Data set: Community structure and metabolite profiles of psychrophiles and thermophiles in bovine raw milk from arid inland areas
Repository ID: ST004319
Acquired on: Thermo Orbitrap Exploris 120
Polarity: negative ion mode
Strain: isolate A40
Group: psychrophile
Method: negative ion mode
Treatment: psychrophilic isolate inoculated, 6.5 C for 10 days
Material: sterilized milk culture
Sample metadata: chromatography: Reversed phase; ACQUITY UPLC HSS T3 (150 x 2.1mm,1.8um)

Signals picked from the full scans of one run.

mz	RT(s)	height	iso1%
116.9290	389	2.3e6	-
727.1724	389	4.5e5	26
100.1351	389	2.8e5	-
891.1742	389	2.5e5	-
901.2033	389	6.2e6	34
789.1732	389	1.3e6	-
453.2904	389	2.4e5	-
709.0418	390	4.5e5	22
647.0940	390	2.4e5	48
425.1984	391	5.6e5	-
983.2139	391	2.1e5	-
965.2157	391	5.8e6	34
233.1555	391	2.0e6	17
853.1856	391	1.5e6	-
791.1842	391	3.9e5	26
107.2478	391	2.7e5	-
955.1865	391	2.5e5	36
247.1712	392	6.8e5	17
295.2289	392	1.6e6	19
917.1983	392	1.6e6	45
543.1371	392	4.1e5	38
855.1952	392	3.4e5	30
223.0291	393	4.1e5	-
373.0463	393	3.3e5	25
233.9891	393	2.1e5	-
981.2107	394	1.3e6	47
199.1710	394	7.0e5	15
393.1965	394	6.4e5	31
457.2119	394	6.0e5	28
447.1840	394	5.2e5	27
474.2034	394	4.6e5	28
419.0521	394	3.6e5	23
663.1600	394	2.9e5	-
411.2071	394	2.2e5	30
353.2133	395	1.8e6	27
727.1726	396	2.7e5	24
371.0672	396	5.8e5	30
132.9007	396	2.6e5	-
135.8953	397	5.2e5	-
471.3495	397	2.4e5	32
